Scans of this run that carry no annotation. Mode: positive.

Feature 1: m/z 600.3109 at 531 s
115.054 40
116.056 4
123.080 3
131.050 8
135.079 3
145.101 3
159.081 2
163.110 3
171.082 3
191.105 3
195.115 2
197.136 2
199.112 3
207.117 7
209.096 15
210.098 4
211.113 5
217.124 2
225.129 6
227.107 3
239.106 3
239.180 3
249.164 5
251.142 5
253.121 3
267.175 12
268.176 4
277.159 6
285.184 4
295.168 31
296.173 6
313.180 100
314.182 30
315.185 3
355.189 6
600.306 4

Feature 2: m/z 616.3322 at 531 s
115.054 15
116.056 1
123.079 2
131.049 3
147.080 1
147.120 2
159.081 1
163.111 2
171.083 1
173.096 1
181.100 2
183.120 3
191.107 2
197.135 2
199.110 2
201.126 1
207.119 2
209.095 9
210.096 1
217.123 1
224.117 1
225.126 2
249.165 3
253.123 3
255.141 1
267.174 5
277.159 2
285.185 2
295.168 13
296.173 4
313.179 100
314.182 21
315.182 3
355.188 5
356.191 1
599.305 2

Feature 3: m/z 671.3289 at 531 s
81.071 3
83.048 8
115.052 4
155.087 27
156.087 6
161.101 6
183.081 100
184.087 12
189.093 3
195.119 5
201.095 4
207.121 5
209.096 4
213.123 4
227.107 4
235.110 4
235.146 6
237.162 5
247.145 7
249.167 15
265.159 9
267.181 4
277.159 32
278.167 5
283.171 8
293.154 21
295.168 8
311.162 25
312.165 8
337.180 8
377.209 9
493.236 3
537.262 6
611.293 5
637.316 8
638.313 5

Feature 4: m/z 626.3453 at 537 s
88.074 4
107.086 1
247.148 1
293.155 2
295.168 2
311.163 3
312.165 2
313.177 2
333.146 11
333.195 2
334.148 2
365.175 6
366.170 2
375.153 1
393.167 79
393.216 3
394.168 18
395.175 4
453.187 100
454.191 30
455.193 5
565.309 2

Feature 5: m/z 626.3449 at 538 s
88.075 3
265.156 2
283.170 2
293.150 2
295.162 1
311.167 4
312.166 1
315.139 2
333.143 9
334.148 3
365.172 9
366.177 2
393.167 72
394.169 15
394.223 1
395.173 3
453.187 100
454.190 29
455.193 5
565.317 2
626.336 59

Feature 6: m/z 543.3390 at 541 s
135.077 11
159.081 14
173.096 12
175.075 15
189.089 10
193.087 13
197.135 15
203.107 9
211.108 9
213.125 8
237.125 8
237.163 9
247.144 16
252.144 10
265.161 27
267.134 10
269.117 10
275.149 18
277.160 11
279.171 22
280.180 21
283.169 15
293.155 93
294.154 16
295.168 25
297.193 10
298.188 9
311.163 60
312.177 22
313.176 100
313.228 13
314.184 28
347.223 22
371.184 34
372.195 15
541.305 13

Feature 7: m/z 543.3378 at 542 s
123.079 10
135.080 11
144.090 9
151.107 10
161.095 12
163.113 10
175.110 10
193.085 19
195.119 11
197.102 9
199.115 10
223.111 12
225.128 12
227.111 14
237.130 11
237.154 12
251.141 16
265.160 25
267.170 15
279.122 11
279.177 59
280.176 20
293.153 98
294.156 21
295.173 21
296.172 9
311.163 100
312.172 38
313.176 49
314.184 28
315.179 10
347.223 15
353.178 19
371.181 40
372.192 10
541.309 14

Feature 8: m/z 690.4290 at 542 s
88.075 100
89.078 4
183.112 1
189.091 2
265.152 1
283.168 2
293.152 5
311.160 10
312.165 3
353.174 1
371.191 2
393.163 1
625.326 3

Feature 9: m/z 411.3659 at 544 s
95.083 10
109.098 10
121.098 9
123.117 9
135.117 11
137.131 8
149.130 8
151.110 8
161.131 12
163.150 14
173.136 12
177.167 8
179.182 8
191.184 8
203.180 11
205.197 9
210.114 62
217.195 9
219.209 12
228.121 25
231.209 8
233.193 11
255.211 10
264.158 8
266.174 42
269.222 9
273.220 8
282.166 10
284.180 15
285.255 10
311.271 8
393.348 40
394.348 9
396.310 8
409.383 8
411.361 100

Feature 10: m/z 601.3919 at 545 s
159.121 19
161.095 24
173.095 39
176.079 20
187.069 15
209.097 30
211.111 16
211.142 19
213.092 15
223.142 15
225.134 35
227.105 34
235.111 17
237.125 15
239.139 17
249.159 27
250.169 16
251.144 20
253.135 28
267.141 26
267.174 91
268.173 30
275.141 24
277.134 15
277.159 34
278.155 17
283.169 15
293.156 88
295.169 100
295.199 16
296.176 42
297.173 23
311.165 60
313.181 75
314.183 52
338.194 22

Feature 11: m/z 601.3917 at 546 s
95.086 19
155.088 10
157.064 10
161.060 25
171.079 8
171.117 16
173.059 8
173.096 16
195.109 15
199.077 9
199.113 8
211.111 16
213.093 10
227.106 8
236.130 8
239.151 11
249.159 13
250.159 17
263.139 15
265.164 15
267.176 30
268.178 18
277.158 15
278.164 21
293.156 29
295.168 100
296.175 34
311.163 21
313.173 45
314.182 10
327.188 8
339.361 8
395.186 11
437.190 10
444.267 9
599.441 9

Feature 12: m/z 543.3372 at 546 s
123.080 3
151.113 7
161.099 3
171.080 2
173.096 3
183.117 3
197.133 2
199.111 3
207.117 7
209.098 6
209.132 3
211.112 7
225.125 8
235.110 3
237.129 4
239.104 3
249.165 8
250.168 2
251.144 19
252.150 3
253.123 10
253.157 4
267.174 13
268.178 4
277.157 10
278.161 2
279.173 5
285.183 3
293.152 5
295.169 35
296.172 8
311.159 3
313.179 100
314.183 29
355.191 5
541.313 11

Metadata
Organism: Euphorbia abdelkuri
Instrument: Maxis II q-TOF
Preparation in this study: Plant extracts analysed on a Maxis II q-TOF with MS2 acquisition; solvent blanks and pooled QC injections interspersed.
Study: Various plant parts
MassIVE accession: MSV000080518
